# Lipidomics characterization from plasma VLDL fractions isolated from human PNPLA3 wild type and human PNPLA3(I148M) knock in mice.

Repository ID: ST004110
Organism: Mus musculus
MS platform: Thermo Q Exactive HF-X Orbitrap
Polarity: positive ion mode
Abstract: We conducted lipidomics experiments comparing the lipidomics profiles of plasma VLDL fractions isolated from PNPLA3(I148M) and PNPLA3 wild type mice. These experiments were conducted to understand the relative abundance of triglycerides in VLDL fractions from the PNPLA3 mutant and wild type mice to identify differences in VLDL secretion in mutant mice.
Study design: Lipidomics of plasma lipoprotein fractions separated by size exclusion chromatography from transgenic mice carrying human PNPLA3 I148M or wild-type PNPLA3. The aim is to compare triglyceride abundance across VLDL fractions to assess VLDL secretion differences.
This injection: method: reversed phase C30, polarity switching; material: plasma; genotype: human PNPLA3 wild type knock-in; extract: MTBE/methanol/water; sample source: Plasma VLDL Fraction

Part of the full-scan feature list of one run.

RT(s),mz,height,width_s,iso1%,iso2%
52,355.9341,6.2e5,46,-,-
54,353.9359,1.3e6,48,-,-
60,202.1801,6.1e5,4,14,-
61,217.1046,1.1e7,6,8,1
61,261.1307,3.2e6,5,11,-
61,239.1489,2.1e6,12,10,-
61,256.1753,1.2e6,11,10,-
61,327.2502,1.0e6,12,19,-
61,212.1492,8.5e5,13,9,-
61,300.2015,7.6e5,8,13,-
61,305.1568,7.4e5,6,-,-
64,231.1200,5.8e5,10,-,-
65,215.1254,6.2e6,10,10,-
65,209.2012,1.2e6,8,16,-
65,243.1202,5.1e5,10,-,-
67,239.1114,1.0e6,12,-,-
68,257.1358,4.3e6,9,11,-
68,273.1670,3.8e6,9,14,-
68,229.1410,2.9e6,9,11,-
68,233.0784,1.5e6,11,11,-
68,252.1805,9.1e5,11,-,-
68,315.1775,9.0e5,10,-,-
69,235.1540,8.4e5,10,-,-
69,331.2086,6.6e5,9,-,-
69,309.2269,4.7e5,10,-,-
69,260.2008,4.6e5,12,19,-
71,299.1099,1.3e7,10,13,2
71,251.1853,1.7e6,10,-,-
72,261.1096,6.0e6,13,14,-
72,277.1280,2.9e6,10,18,-
72,207.1591,2.3e6,10,11,9
72,294.1545,2.2e6,10,11,-
72,322.1858,1.6e6,9,13,-
72,254.1361,1.5e6,10,13,-
72,224.1856,1.5e6,10,-,-
72,239.1276,7.3e5,11,-,-
72,244.1906,6.7e5,11,18,-
72,310.2221,6.4e5,10,13,-
72,232.1543,6.0e5,11,-,-
72,226.1800,5.2e5,12,-,-
72,365.1919,5.1e5,11,-,-
72,293.1956,5.5e5,10,-,-
72,203.0914,4.7e5,10,-,-
72,315.0837,4.7e5,9,-,-
73,247.1539,4.8e5,10,-,-
74,250.1776,7.4e5,12,-,-
74,279.0931,6.0e5,11,21,-
76,357.9559,1.6e6,10,15,54
77,228.1958,1.6e6,12,-,-
77,207.1702,1.3e6,12,11,-
79,317.1357,1.1e6,12,17,-
80,393.2857,6.0e5,10,19,-
80,299.1826,1.1e6,10,13,-
80,230.1903,9.9e5,7,17,-
83,225.1960,2.2e6,8,15,-
83,338.1077,1.1e6,11,15,-
83,249.2059,8.5e5,7,18,-
83,271.1877,4.9e5,8,-,-
84,244.2059,1.8e7,5,18,1
85,332.1490,1.6e6,10,21,-
86,337.1043,5.3e6,11,-,-
86,315.1221,7.3e5,11,22,-
87,270.3153,2.6e6,12,17,-
88,288.2895,7.5e5,13,20,-
88,242.0347,4.8e5,4,-,-
90,272.2582,6.3e5,11,15,-
91,250.1589,1.0e6,6,24,-
92,214.2529,6.3e5,10,16,-
94,230.2478,1.4e6,10,17,-
97,304.2996,3.3e6,14,24,2
97,403.3892,5.8e5,10,27,-
98,306.2635,2.7e6,7,17,3
101,264.1744,1.4e6,8,27,-
105,429.4050,6.2e5,12,25,-
107,388.2115,1.2e6,10,23,-
107,365.1358,7.3e6,10,22,3
107,360.1803,3.0e6,10,22,4
107,343.1538,2.0e6,10,26,3
107,431.2174,4.8e5,10,24,-
109,232.1121,5.5e5,8,20,-
112,298.3466,4.7e6,14,21,2
112,291.2316,6.4e5,11,21,-
112,312.2295,4.5e5,9,25,-
113,267.1718,4.0e6,9,14,-
116,455.4206,4.5e5,13,-,-
117,378.3210,4.8e5,9,21,-
118,399.2506,6.7e5,11,24,-
121,279.1589,3.2e6,9,17,-
121,301.1408,8.4e5,9,18,-
125,353.9359,1.6e6,278,-,-
126,431.4208,8.5e6,9,29,4
135,332.3309,2.6e6,12,22,3
137,457.4364,7.0e6,14,31,5
140,403.2326,8.5e5,12,23,-
140,425.2144,7.8e5,11,27,-
143,387.3943,7.2e5,12,28,-
152,326.3779,2.0e6,14,23,-
154,413.4100,6.7e5,30,30,-
155,336.3106,5.9e5,21,21,-
162,293.2472,6.0e5,11,22,-
166,330.3364,7.9e5,8,23,-
166,355.9341,7.0e5,286,-,-
179,356.3520,6.3e5,9,24,-
184,459.4520,6.6e6,10,30,4
189,415.4257,5.1e5,11,32,-
190,556.4422,6.9e5,265,33,-
193,512.4160,8.1e5,260,-,-
201,464.3583,1.8e6,12,29,5
202,529.3996,2.5e7,10,28,5
202,528.3934,1.5e6,11,-,-
211,487.3523,1.4e6,9,29,5
213,425.2871,6.6e5,12,23,-
214,420.3319,6.6e5,12,22,-
214,415.4256,5.3e5,12,25,-
215,500.3947,5.7e5,9,31,-
216,684.4450,4.9e5,11,36,-
220,654.3323,7.4e5,12,36,9
220,456.3681,6.6e5,9,29,-
221,412.3418,4.7e5,9,24,-
232,636.4238,1.4e6,20,34,8
248,358.3677,7.2e5,8,23,-
253,312.3622,4.6e5,11,24,-
260,284.2946,2.0e6,182,-,-
261,369.3838,4.7e5,12,27,-
283,628.4997,6.3e5,197,-,-
286,584.4736,7.7e5,203,-,-
291,354.3001,1.0e6,11,24,-
292,540.4473,8.6e5,200,34,8
295,496.4209,8.2e5,196,-,-
302,452.3946,7.3e5,194,28,-
316,382.4406,8.4e5,86,-,-
336,408.3084,1.1e6,12,21,6
337,226.1801,1.2e6,12,13,-
337,209.1536,5.5e5,12,-,-
337,474.3903,5.3e5,12,27,-
366,339.2868,5.0e5,9,16,-
372,244.1907,7.9e5,13,16,-
386,284.2947,3.8e6,9,19,2
399,644.4947,5.3e5,273,-,-
402,570.4579,1.3e6,253,-,-
402,600.4684,5.8e5,271,-,-
402,672.5258,5.0e5,208,-,-
409,391.2841,4.3e6,8,26,3
409,413.2661,3.0e6,7,28,-
410,454.2927,7.1e5,7,26,-
411,702.5368,6.2e5,232,-,-
416,371.3154,5.7e5,6,27,-
417,393.2977,1.1e6,6,25,-
437,721.5856,7.2e5,39,60,-
438,701.6196,1.7e7,46,48,-
438,724.6047,3.6e6,46,-,-
438,699.6041,1.1e6,46,47,-
438,683.6573,7.8e5,44,-,-
438,745.6573,7.6e5,46,-,-
439,789.6834,1.2e6,46,58,-
442,723.6014,7.3e6,46,-,-
442,703.6306,5.5e6,105,39,9
442,725.6080,9.3e5,46,-,-
442,718.6466,8.5e5,46,-,-
442,746.6762,5.6e5,41,-,-
443,681.6509,6.8e6,44,46,-
444,702.2140,6.3e5,9,58,49
460,312.3258,1.9e6,6,22,-
469,436.3577,5.8e5,159,-,-
493,360.3235,4.8e5,107,-,-
496,312.3259,1.1e6,5,19,-
504,729.6508,6.5e5,50,47,26
512,338.3415,1.7e6,156,-,-
516,776.2328,4.6e5,8,72,68
578,340.3575,5.4e5,6,25,-
580,466.5348,5.7e5,6,31,-
594,393.3388,5.6e5,90,-,-
614,657.5934,2.5e6,40,-,-
614,679.5753,1.5e6,38,49,-
617,658.5966,1.2e6,39,49,18
621,637.6246,6.1e5,35,51,-
630,801.5987,8.6e5,10,41,12
636,531.4081,5.2e5,7,38,-
648,493.4730,7.1e5,280,-,-
649,683.6092,6.8e5,43,49,-
658,801.5987,8.4e5,11,44,15
669,255.1062,4.5e5,220,-,-
676,494.5661,2.3e6,8,37,7
680,573.9006,2.6e6,4,-,-
680,393.3395,6.6e5,6,-,-
722,703.6553,1.9e6,23,22,-
722,730.6824,9.7e5,17,52,15
722,668.6168,8.4e5,26,26,-
727,689.6435,5.3e5,27,-,-
733,707.6065,1.5e7,30,50,14
733,744.6705,6.4e5,32,-,-
734,685.6246,2.9e7,26,48,23
734,806.5698,6.7e6,10,51,15
734,702.6515,4.5e6,24,-,-
734,773.6883,3.6e6,29,50,15
734,667.6137,1.7e6,26,-,-
734,703.5766,9.7e5,11,46,-
734,521.5045,8.7e5,250,42,-
735,665.6559,7.6e6,23,48,12
735,755.5568,4.8e5,6,43,-
735,753.7193,4.7e5,23,-,-
736,376.3953,8.7e6,7,32,4
736,267.1062,4.9e6,12,12,-
736,239.1114,4.7e6,12,9,-
736,209.1008,6.1e5,12,-,-
736,681.5788,5.2e5,7,41,-
737,760.6290,4.9e6,5,42,9
737,253.0906,4.9e6,12,11,7
737,225.0957,2.5e6,12,10,-
737,832.5857,7.7e5,9,54,-
738,738.6474,9.3e7,8,44,11
739,737.6413,3.7e6,8,-,-
739,745.6962,5.9e5,28,42,-
740,369.3515,9.7e5,5,29,-
740,738.5697,5.2e5,6,-,-
742,759.5879,1.6e7,7,44,12
742,570.5474,1.1e7,6,39,9
742,742.5611,3.0e6,7,46,11
742,745.6561,1.2e6,8,48,-
742,758.5818,9.6e5,7,-,-
742,789.6830,8.3e5,16,56,-
742,569.5411,6.9e5,7,-,-
742,859.7617,5.7e5,17,58,-
743,723.6028,6.7e6,16,52,14
743,729.6620,2.5e6,15,40,10
743,764.5433,1.6e6,8,45,12
743,830.6251,8.5e5,7,47,-
743,770.6902,7.3e5,18,-,-
743,743.6777,6.7e5,17,-,-
746,610.1844,8.0e5,7,59,29
756,782.5701,5.4e6,11,49,15
760,808.5857,6.8e5,11,58,-
770,758.5699,1.0e7,11,47,12
774,726.4629,7.0e5,24,55,-
774,522.5975,6.6e6,7,40,8
774,685.4359,2.6e6,25,46,12
775,663.4541,7.8e6,24,47,12
775,784.5852,7.7e5,13,53,17
776,681.4841,2.7e6,23,-,-
776,801.4948,5.3e5,20,-,-
777,751.5180,3.2e6,28,50,-
778,723.5123,1.4e6,24,47,14
779,680.4806,5.9e6,24,-,-
779,682.4872,7.1e5,20,19,-
789,747.5229,1.0e6,16,67,-
789,707.4913,7.7e5,27,-,-
790,745.6569,1.1e6,11,-,-
790,772.5862,5.3e5,9,45,-
791,773.6883,1.3e6,12,47,-
791,729.6607,7.6e5,12,47,-
791,774.5903,6.9e5,9,-,-
792,753.6138,2.7e8,10,46,12
792,752.6079,1.7e7,10,-,-
792,775.5951,1.1e7,8,43,11
792,764.6021,1.1e6,7,87,-
792,776.0975,7.5e5,6,-,-
792,751.5996,5.9e5,10,-,-
792,843.5830,5.3e5,8,58,-
793,789.6831,1.2e6,10,63,15
794,746.6607,5.9e5,10,-,-
796,723.6016,8.0e6,19,52,13
797,784.5853,7.3e5,11,46,-
812,711.5666,3.8e6,8,42,13
820,684.2035,4.0e6,7,62,49
828,736.6411,5.0e5,14,-,-
830,713.6559,1.3e6,14,58,-
831,735.6378,1.0e6,14,-,-
832,665.5817,5.4e5,18,42,-
840,834.6018,1.1e6,11,51,17
842,734.5701,6.8e5,12,41,-
849,760.5854,3.3e6,13,47,14
864,810.6013,3.2e6,11,49,-
866,812.6077,4.9e5,11,22,-
868,227.0703,7.2e5,652,-,-
870,1071.9394,1.9e6,9,74,30
870,1042.9265,6.3e5,9,96,-
871,983.8759,2.8e7,9,67,36
871,1005.8575,1.3e7,10,66,26
871,550.6288,7.3e6,8,40,9
871,1000.9022,2.1e6,8,65,23
871,1027.9133,8.1e5,8,97,-
871,1021.8316,6.5e5,10,64,34
871,981.8603,4.6e5,10,70,-
873,963.9070,5.0e6,9,69,25
879,786.6012,3.1e6,12,52,15
900,225.1710,4.1e6,867,-,-
901,758.2223,4.7e6,6,74,56
911,261.0658,5.9e5,53,-,-
928,226.1743,5.1e5,397,-,-
936,636.5567,5.2e5,8,40,-
950,658.6253,4.8e5,11,48,-
950,663.5803,7.0e5,11,45,-
952,788.6162,4.6e5,12,53,-
957,605.5838,1.7e6,6,40,10
957,610.5402,1.4e6,6,35,-
970,832.2413,3.6e6,6,-,-
971,833.2420,3.2e6,6,82,46
972,565.5671,6.2e5,9,41,-
972,587.5494,4.9e5,11,53,-
977,246.1013,6.3e5,455,-,-
978,505.5094,5.3e5,257,-,-
1007,764.6404,4.6e5,13,-,-
1019,906.2604,3.1e6,6,85,78
1020,813.6855,5.2e5,10,50,-
1026,691.6117,3.5e6,8,47,13
1026,686.6570,2.9e6,7,45,12
1026,649.6611,1.1e6,7,51,11
1026,671.6421,9.9e5,7,44,-
1026,552.4779,5.4e5,11,38,-
1027,669.6297,2.0e6,7,51,-
1027,757.6938,9.5e5,7,48,-
1027,563.4440,4.8e5,10,43,-
1029,369.3515,7.2e5,11,-,-
1054,771.6116,7.0e5,11,52,-
1055,766.6561,8.0e5,11,49,17
1057,980.2790,2.7e6,5,98,88
1060,961.8315,7.8e5,8,76,26
1060,939.8494,7.4e5,7,78,-
1068,563.5335,5.4e5,164,-,-
1077,967.8810,3.1e6,7,74,58
1077,989.8629,3.0e6,7,69,26
1077,1055.9452,4.6e5,7,67,-
1078,947.9123,1.0e6,7,71,25
1088,1054.2980,2.1e6,5,103,102
1095,533.5409,5.7e5,161,-,-
1108,989.8629,5.5e6,8,65,22
1108,984.9070,8.6e5,5,92,-
1109,967.8810,5.8e6,7,65,44
1109,947.9125,1.3e6,8,61,22
1109,1055.9450,6.6e5,8,73,28
1110,443.3343,9.1e5,4,-,-
1110,279.0932,7.3e5,4,-,-
1110,415.3030,6.3e5,4,-,-
1110,399.3083,4.8e5,275,-,-
1110,457.2774,4.6e5,4,-,-
1114,1128.3172,1.8e6,6,106,107
1124,209.1761,1.5e6,830,-,-
1132,327.2504,2.4e6,469,20,-
1132,217.1046,1.4e6,568,-,-
1132,355.2816,8.0e5,451,-,-
1147,569.9061,1.3e6,5,-,-
1147,573.9005,7.0e5,5,-,-
1151,591.5650,6.3e5,123,43,-
1175,942.7551,5.6e5,7,72,29
1176,992.7709,5.6e5,6,77,-
1179,561.5722,4.6e5,131,-,-
1189,968.7709,7.9e5,5,71,-
1193,868.7395,1.3e6,7,53,22
1194,892.7400,6.3e5,6,67,-
1195,918.7552,2.0e6,7,61,27
1195,923.7107,5.9e5,6,65,-
1199,894.7550,2.2e6,15,62,-
1199,899.7101,6.8e5,7,-,-
1199,679.5756,6.7e5,272,-,-
1200,944.7709,5.3e6,5,63,24
1200,949.7261,1.2e6,5,56,23
1207,868.7393,1.5e6,7,58,-
1209,968.7705,1.2e6,6,71,43
1209,918.7551,8.4e5,7,71,-
1210,343.1726,1.8e6,360,-,-
1212,818.7237,9.0e5,10,60,20
1213,792.7082,4.7e5,7,63,-
1213,569.9060,1.1e6,4,-,-
1213,573.9000,5.8e5,4,-,-
1216,849.6946,5.5e5,18,71,-
1217,844.7393,2.4e6,17,70,20
1217,619.5962,5.8e5,106,-,-
1218,870.7552,9.8e6,7,61,19
1218,875.7110,1.9e6,8,63,25
1218,941.7919,8.8e5,8,66,22
1219,894.7553,4.8e6,11,67,-
1219,899.7107,9.8e5,6,72,-
1219,970.7855,9.2e5,9,69,-
1220,944.7702,1.4e6,6,70,-
1222,896.7704,1.4e7,10,59,21
1222,901.7256,2.8e6,10,52,18
1222,967.8074,1.2e6,10,66,24
1223,279.0932,6.1e5,14,-,-
1228,951.7418,1.6e6,6,70,25
1229,946.7863,1.5e7,6,67,23
1229,1017.8253,1.2e6,6,79,22
1230,920.7708,3.3e7,6,66,24
1230,870.7550,1.3e7,6,64,22
1230,925.7259,4.2e6,6,61,27
1230,991.8086,2.5e6,6,78,27
1230,875.7107,1.8e6,7,62,-
1230,941.7915,9.2e5,6,84,25
1230,968.9167,6.6e5,6,69,-
1232,589.6033,5.0e5,104,-,-
1234,858.7550,9.7e5,9,81,25
1234,371.2768,9.2e5,324,-,-
1234,884.7707,8.5e5,7,72,-
1236,844.7388,5.2e5,7,61,-
1239,993.8242,8.2e5,10,-,-
1240,927.7417,1.6e6,9,71,28
1241,922.7863,1.3e7,9,65,23
1241,901.7259,2.6e6,6,65,-
1241,967.8081,1.5e6,7,70,-
1241,794.7227,5.5e5,9,64,-
1241,908.7707,4.8e5,6,62,-
